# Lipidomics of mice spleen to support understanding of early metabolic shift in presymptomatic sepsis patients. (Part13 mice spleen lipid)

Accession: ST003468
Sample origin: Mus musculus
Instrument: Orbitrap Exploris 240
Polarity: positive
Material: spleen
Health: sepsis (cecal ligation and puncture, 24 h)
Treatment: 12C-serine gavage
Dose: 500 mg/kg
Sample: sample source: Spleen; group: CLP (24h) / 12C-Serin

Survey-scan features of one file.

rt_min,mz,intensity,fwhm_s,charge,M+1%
12.70,964.301,7.4e5,10,1,96
12.71,780.591,4.3e5,12,-,-
12.76,781.593,2.2e5,15,-,-
12.76,991.185,2.1e5,11,1,71
12.78,1008.166,2.7e5,12,1,57
12.78,1030.282,2.3e5,12,-,-
12.80,1043.299,1.6e6,12,1,54
12.81,818.279,9.2e5,12,1,69
12.84,741.195,8.6e5,11,1,71
12.86,718.295,4.6e5,13,1,36
12.87,818.566,4.8e5,13,1,56
12.88,665.535,2.2e5,13,1,48
12.99,548.540,5.0e5,10,1,40
12.99,588.533,4.1e5,11,-,-
13.00,566.551,9.9e5,11,1,42
13.02,639.640,3.1e5,11,1,49
13.03,864.648,9.0e5,15,1,54
13.04,838.633,6.6e5,13,1,60
13.06,990.192,5.6e5,7,1,97
13.06,969.209,4.7e5,6,1,75
13.06,989.187,4.1e5,6,-,-
13.06,1011.252,2.3e5,7,-,-
13.07,1026.283,1.2e6,7,1,101
13.07,1005.167,9.3e5,6,1,74
13.07,967.211,4.8e5,7,-,-
13.07,1049.210,3.1e5,7,1,33
13.07,798.637,3.0e5,11,1,54
13.07,785.653,2.7e5,9,-,-
13.07,1025.263,2.1e5,7,-,-
13.09,730.575,3.0e5,7,1,51
13.10,720.556,4.8e5,7,1,43
13.11,908.238,1.3e6,5,1,84
13.11,1072.234,7.1e5,6,1,101
13.11,1162.293,2.4e5,6,-,-
13.12,1163.290,3.5e5,5,1,87
13.12,512.416,3.0e5,10,-,-
13.12,528.411,2.2e5,11,-,-
13.12,1119.225,2.1e5,5,1,96
13.13,1311.251,3.7e5,3,-,-
13.13,1139.256,3.0e5,4,-,-
13.13,510.525,2.7e5,5,-,-
13.13,792.579,2.4e5,5,-,-
13.14,610.541,6.0e5,4,1,45
13.14,1193.316,5.9e5,5,-,-
13.14,834.258,5.7e5,4,-,-
13.14,723.533,5.4e5,5,-,-
13.14,615.495,5.0e5,5,-,-
13.14,835.258,4.9e5,4,-,-
13.14,1058.257,3.1e5,5,-,-
13.14,766.574,3.1e5,6,-,-
13.14,789.079,3.1e5,2,-,-
13.14,924.271,2.3e5,9,-,-
13.15,651.146,9.4e5,4,1,58
13.15,802.285,7.4e5,3,-,-
13.15,795.184,6.0e5,3,-,-
13.15,836.257,5.6e5,3,-,-
13.15,794.581,5.4e5,2,-,-
13.15,681.484,5.4e5,6,-,-
13.15,1000.291,4.8e5,7,1,55
13.15,834.615,4.4e5,3,-,-
13.15,857.632,4.1e5,2,-,-
13.15,776.573,4.1e5,3,-,-
13.15,1059.258,4.0e5,6,1,84
13.15,830.608,3.2e5,5,-,-
13.16,288.922,3.7e5,67,-,-
13.18,779.574,2.1e6,3,-,-
13.18,767.567,1.4e6,3,-,-
13.18,778.576,1.2e6,7,-,-
13.18,890.659,1.2e6,6,-,-
13.18,371.101,1.0e6,5,-,-
13.18,268.573,1.0e6,3,-,-
13.18,869.644,9.8e5,6,-,-
13.18,445.120,9.4e5,6,-,-
13.18,225.043,6.5e5,4,-,-
13.18,438.379,5.8e5,19,-,-
13.20,796.583,2.6e6,3,-,-
13.20,203.086,2.2e6,4,-,-
13.20,268.978,2.2e6,4,-,-
13.20,1073.114,1.8e6,3,3,268
13.20,1087.323,1.7e6,3,1,64
13.20,285.010,1.7e6,4,-,-
13.20,754.575,1.5e6,5,-,-
13.20,752.556,1.4e6,6,-,-
13.20,356.070,1.4e6,3,-,-
13.20,1086.322,1.4e6,5,-,-
13.20,756.634,1.3e6,5,-,-
13.20,268.081,1.3e6,3,-,-
13.20,268.581,1.2e6,4,-,-
13.20,1192.317,1.2e6,8,-,-
13.20,1190.315,1.1e6,5,-,-
13.20,741.546,1.1e6,7,-,-
13.20,836.614,1.0e6,6,-,-
13.20,847.619,9.7e5,4,-,-
13.20,816.599,9.6e5,7,-,-
13.20,809.591,9.4e5,6,-,-
13.20,268.331,9.2e5,3,-,-
13.20,227.450,9.2e5,4,-,-
13.20,861.629,7.2e5,4,-,-
13.20,468.390,6.2e5,7,-,-
13.21,299.062,2.6e6,5,-,-
13.21,774.566,2.2e6,5,-,-
13.21,1137.252,1.8e6,5,-,-
13.21,803.463,1.7e6,6,-,-
13.21,812.596,1.4e6,7,1,68
13.21,801.590,1.3e6,5,-,-
13.21,849.622,1.2e6,5,-,-
13.21,732.541,1.1e6,6,-,-
13.21,807.093,1.0e6,5,-,-
13.21,851.623,9.1e5,4,-,-
13.21,790.704,8.2e5,3,-,-
13.21,771.566,8.2e5,7,-,-
13.22,1026.283,2.5e6,3,1,80
13.22,1134.254,2.2e6,9,-,-
13.22,834.617,1.5e6,4,-,-
13.22,794.081,1.4e6,5,-,-
13.22,823.603,1.2e6,3,-,-
13.22,778.618,1.2e6,4,-,-
13.22,781.578,1.2e6,4,-,-
13.22,812.722,1.2e6,3,-,-
13.22,779.824,1.2e6,6,-,-
13.22,892.664,1.1e6,5,-,-
13.22,803.590,1.1e6,10,-,-
13.22,810.599,1.1e6,9,2,66
13.22,429.088,9.7e5,3,-,-
13.22,787.204,8.5e5,6,-,-
13.22,998.290,8.3e5,22,-,-
13.22,792.459,8.3e5,7,-,-
13.22,819.602,8.0e5,4,1,81
13.22,526.432,7.4e5,8,-,-
13.22,482.405,6.9e5,10,-,-
13.22,540.446,5.8e5,6,-,-
13.23,768.551,2.3e6,5,1,57
13.23,1058.254,1.8e6,4,1,82
13.23,850.669,1.5e6,5,-,-
13.23,750.554,1.5e6,6,-,-
13.23,806.843,9.9e5,2,-,-
13.23,788.954,8.5e5,7,-,-
13.23,838.614,8.1e5,4,-,-
13.24,830.608,1.3e6,5,-,-
13.24,834.257,9.0e5,4,1,64
13.24,636.557,8.5e5,5,-,-
13.24,878.305,8.4e5,3,-,-
13.24,840.115,6.8e5,4,-,-
13.24,852.501,6.5e5,7,-,-
13.24,819.853,6.1e5,5,-,-
13.24,773.589,6.0e5,8,-,-
13.24,756.442,6.0e5,8,-,-
13.24,757.226,4.9e5,5,-,-
13.24,371.240,4.8e5,14,-,-
13.25,624.236,2.1e6,4,-,-
13.25,877.305,8.9e5,3,-,-
13.25,783.576,7.9e5,5,-,-
13.25,763.066,6.4e5,6,2,118
13.25,783.327,6.2e5,5,-,-
13.25,778.075,5.6e5,5,-,-
13.25,847.120,5.3e5,6,-,-
13.25,774.072,5.0e5,5,-,-
13.25,740.549,4.3e5,5,-,-
13.26,766.573,1.3e6,5,1,38
13.26,640.564,9.5e5,3,1,44
13.26,753.558,7.2e5,3,-,-
13.26,1337.866,6.3e5,3,1,78
13.26,827.234,6.3e5,5,-,-
13.26,808.971,5.3e5,4,-,-
13.26,799.464,5.1e5,9,-,-
13.26,691.672,5.0e5,3,-,-
13.26,810.847,4.9e5,5,-,-
13.26,795.838,4.4e5,7,-,-
13.26,795.960,4.1e5,5,-,-
13.26,852.751,3.6e5,4,-,-
13.26,847.247,3.6e5,4,-,-
13.27,618.583,1.7e6,5,1,42
13.27,828.985,6.8e5,3,-,-
13.27,763.006,5.6e5,5,-,-
13.27,828.859,5.6e5,7,-,-
13.27,881.649,5.5e5,8,-,-
13.27,808.718,4.8e5,7,-,-
13.27,767.899,4.6e5,6,3,91
13.27,771.013,4.5e5,7,-,-
13.27,821.353,4.5e5,8,-,-
13.27,894.660,4.1e5,4,-,-
13.27,1009.746,3.6e5,4,2,86
13.28,780.591,2.7e6,5,1,57
13.28,756.559,7.4e5,9,-,-
13.28,825.108,7.1e5,6,-,-
13.28,821.605,6.8e5,9,-,-
13.28,810.472,6.8e5,8,-,-
13.28,790.464,6.1e5,6,-,-
13.28,836.115,5.7e5,6,-,-
13.28,780.908,5.4e5,5,-,-
13.28,838.115,5.3e5,5,-,-
13.28,797.030,5.2e5,5,-,-
13.28,777.949,5.1e5,5,-,-
13.28,1224.248,4.7e5,14,-,-
13.28,835.990,4.6e5,4,-,-
13.28,856.126,4.5e5,3,-,-
13.28,764.782,4.2e5,3,-,-
13.28,452.395,3.8e5,7,-,-
13.29,774.253,2.6e6,4,1,77
13.29,843.496,7.8e5,6,-,-
13.29,1296.343,7.0e5,3,1,121
13.29,769.455,6.9e5,5,-,-
13.29,775.909,6.8e5,8,-,-
13.29,767.787,6.2e5,5,-,-
13.29,815.976,5.8e5,7,-,-
13.29,785.465,5.8e5,5,-,-
13.29,784.954,5.6e5,4,-,-
13.29,888.653,5.2e5,7,-,-
13.29,810.347,5.1e5,7,-,-
13.29,797.963,5.0e5,6,-,-
13.29,762.895,4.8e5,4,-,-
13.29,863.634,4.6e5,7,-,-
13.29,762.785,4.6e5,6,-,-
13.29,857.636,4.2e5,12,2,94
13.29,845.495,3.5e5,5,-,-
13.29,757.893,3.0e5,6,-,-
13.30,773.654,2.3e6,5,1,46
13.30,822.603,1.1e6,5,-,-
13.30,785.581,1.1e6,7,-,-
13.30,797.588,9.5e5,5,-,-
13.30,780.684,7.3e5,5,-,-
13.30,782.355,7.0e5,6,-,-
13.30,821.477,6.8e5,5,-,-
13.30,793.697,6.8e5,5,-,-
13.30,1223.328,5.8e5,6,1,102
13.30,835.866,5.6e5,5,-,-
13.30,806.718,5.2e5,6,-,-
13.30,801.466,4.8e5,6,-,-
13.30,939.099,4.8e5,5,-,-
13.30,759.672,4.7e5,5,-,-
13.30,843.119,4.5e5,8,-,-
13.30,796.335,4.5e5,5,-,-
13.30,793.582,4.5e5,9,3,83
13.30,787.468,4.4e5,5,-,-
13.30,792.027,4.2e5,4,-,-
13.30,696.651,4.0e5,8,-,-
13.30,1222.327,4.0e5,6,-,-
13.30,832.237,3.9e5,5,-,-
13.30,984.722,3.7e5,8,-,-
13.30,784.132,3.4e5,6,-,-
13.31,806.602,1.2e6,6,1,40
13.31,759.563,1.0e6,9,-,-
13.31,846.624,9.0e5,6,-,-
13.31,777.575,8.5e5,7,-,-
13.31,776.617,7.7e5,5,-,-
13.31,784.022,6.7e5,5,-,-
13.31,778.911,6.2e5,7,3,113
13.31,927.689,6.1e5,8,-,-
13.31,777.460,6.1e5,5,-,-
13.31,642.545,5.8e5,3,-,-
13.31,771.123,5.5e5,6,-,-
13.31,826.984,5.0e5,5,-,-
13.31,841.369,4.9e5,6,-,-
13.31,848.746,4.5e5,5,-,-
13.31,1169.616,4.4e5,9,-,-
13.31,832.112,4.4e5,7,-,-
13.31,797.715,4.1e5,8,-,-
13.31,904.275,4.1e5,10,-,-
13.31,861.507,3.3e5,6,-,-
13.31,850.131,3.0e5,5,-,-
13.31,1237.263,3.0e5,12,-,-
13.32,772.585,1.3e6,8,-,-
13.32,839.618,8.0e5,8,-,-
13.32,766.235,7.4e5,8,-,-
13.32,795.256,7.0e5,5,3,92
13.32,834.116,6.1e5,8,-,-
13.32,761.225,5.8e5,10,-,-
13.32,950.705,5.7e5,8,-,-
13.32,824.609,5.2e5,8,-,-
13.32,785.916,5.1e5,7,-,-
13.32,772.682,5.0e5,5,-,-
13.32,749.888,5.0e5,3,-,-
13.32,788.470,4.7e5,6,-,-
13.32,846.748,4.7e5,6,-,-
13.32,795.363,4.5e5,5,-,-
13.32,839.868,4.2e5,4,-,-
13.32,770.902,4.0e5,6,-,-
13.32,809.817,4.0e5,4,-,-
13.32,801.923,3.8e5,7,-,-
13.32,879.649,3.4e5,8,-,-
13.32,872.393,3.2e5,6,-,-
13.34,848.619,4.7e5,11,-,-
13.34,809.597,4.5e5,4,-,-
13.34,792.088,4.5e5,7,-,-
13.34,819.490,4.2e5,5,-,-
13.34,1198.388,4.0e5,6,2,81
13.34,973.718,3.9e5,5,-,-
13.34,788.691,3.5e5,5,-,-
13.34,751.446,3.4e5,5,-,-
13.34,813.042,3.3e5,4,-,-
13.34,1223.250,2.7e5,16,-,-
13.34,799.922,2.7e5,7,-,-
13.35,666.580,8.2e5,5,1,45
13.35,806.479,5.3e5,7,-,-
13.35,787.245,5.2e5,4,-,-
13.35,804.927,5.1e5,6,-,-
13.35,798.366,4.9e5,3,-,-
13.35,973.924,4.6e5,5,-,-
13.35,962.715,4.4e5,6,-,-
13.35,793.474,4.3e5,5,-,-
13.35,962.316,3.8e5,6,-,-
13.35,762.563,3.8e5,6,-,-
13.35,774.017,3.6e5,5,-,-
13.35,1212.896,3.6e5,3,2,86
13.35,866.764,3.4e5,4,-,-
13.35,775.686,3.3e5,5,-,-
13.35,855.754,2.9e5,3,-,-
13.35,897.661,2.9e5,5,-,-
13.36,610.540,2.2e6,5,1,43
13.36,644.598,1.4e6,4,1,49
13.36,605.585,1.3e6,4,1,34
13.36,626.514,9.8e5,4,1,37
13.36,985.732,6.8e5,6,-,-
13.36,848.511,5.4e5,11,-,-
13.36,717.685,4.7e5,7,-,-
13.36,832.496,4.7e5,5,-,-
13.36,782.132,4.3e5,4,-,-
13.36,626.588,3.8e5,3,-,-
13.36,815.598,3.6e5,5,-,-
13.36,793.363,3.5e5,5,-,-
13.36,622.614,3.5e5,3,-,-
13.36,798.258,3.0e5,5,-,-
13.36,783.800,2.9e5,6,-,-
13.37,892.298,7.1e5,5,1,85
13.37,824.279,6.1e5,4,-,-
13.37,570.548,5.5e5,3,-,-
13.37,964.301,5.1e5,3,1,94
13.37,794.923,4.6e5,5,-,-
13.37,1227.407,4.5e5,4,-,-
13.37,780.356,4.0e5,5,-,-
13.37,724.535,3.8e5,14,-,-
13.37,841.120,3.7e5,5,-,-
13.37,856.683,2.7e5,3,-,-
13.38,638.656,1.6e6,8,1,49
13.38,833.610,7.4e5,5,-,-
13.38,835.617,6.1e5,11,-,-
13.38,828.652,6.0e5,5,1,50
13.38,1028.181,5.0e5,4,1,73
13.38,884.714,4.1e5,5,1,79
13.38,775.793,4.1e5,6,-,-
13.38,864.637,3.8e5,5,-,-
13.38,587.549,3.5e5,3,-,-
13.38,997.542,3.0e5,6,-,-
13.38,1241.918,2.9e5,6,-,-
13.38,853.634,2.7e5,7,-,-
13.39,565.567,1.7e6,6,1,39
13.39,1008.748,6.0e5,5,-,-
13.39,568.567,5.2e5,3,-,-
13.39,997.342,4.5e5,6,-,-
13.39,1213.148,3.7e5,8,-,-
13.39,1133.276,3.4e5,5,-,-
13.39,1242.169,3.3e5,5,-,-
13.39,1238.262,3.0e5,13,-,-
13.39,624.641,2.8e5,5,-,-
13.39,1225.247,2.7e5,12,-,-
13.39,388.254,2.2e5,12,-,-
13.40,1086.250,1.8e6,5,1,96
13.40,758.222,1.8e6,4,1,71
13.40,1197.220,1.4e6,29,1,70
13.40,802.633,9.1e5,6,1,44
13.40,1008.950,8.3e5,3,-,-
13.40,1065.133,7.4e5,5,1,88
13.40,1049.154,7.1e5,5,-,-
13.40,775.575,5.3e5,13,-,-
13.40,1027.182,4.1e5,4,-,-
13.40,1020.558,4.1e5,6,-,-
13.40,820.604,3.2e5,7,-,-
13.40,1256.930,2.9e5,6,-,-
13.40,1271.691,2.5e5,5,-,-
13.40,758.568,2.5e5,8,-,-
13.40,1132.275,2.4e5,5,-,-
13.40,611.628,2.3e5,5,-,-
13.41,1072.234,2.7e6,5,1,101
13.41,1051.154,1.0e6,5,1,64
13.41,1164.284,9.3e5,6,1,65
13.41,1162.284,9.1e5,5,-,-
13.41,1050.154,9.0e5,5,-,-
13.41,824.555,5.5e5,3,-,-
13.41,862.975,4.3e5,5,2,63
13.41,863.141,4.3e5,5,-,-
13.41,1020.358,4.2e5,6,-,-
13.41,1285.698,4.1e5,3,-,-
13.41,1256.677,4.0e5,3,-,-
13.41,1270.937,3.7e5,5,-,-
13.41,853.302,3.5e5,6,-,-
13.42,804.591,1.9e6,5,1,49
13.42,799.669,1.5e6,4,1,49
13.42,802.573,1.3e6,4,1,50
13.42,1043.775,6.0e5,5,-,-
13.42,1285.451,3.9e5,5,-,-
13.42,1020.759,3.9e5,4,-,-
13.42,831.610,3.6e5,3,-,-
13.42,750.706,2.8e5,3,-,-
13.42,840.651,2.8e5,4,-,-
13.42,570.458,2.7e5,10,-,-
13.42,1222.250,2.6e5,8,-,-
13.42,1032.366,2.3e5,6,-,-
13.43,1195.222,2.2e6,33,-,-
13.43,1194.221,1.8e6,22,-,-
13.43,1252.283,1.6e6,15,-,-
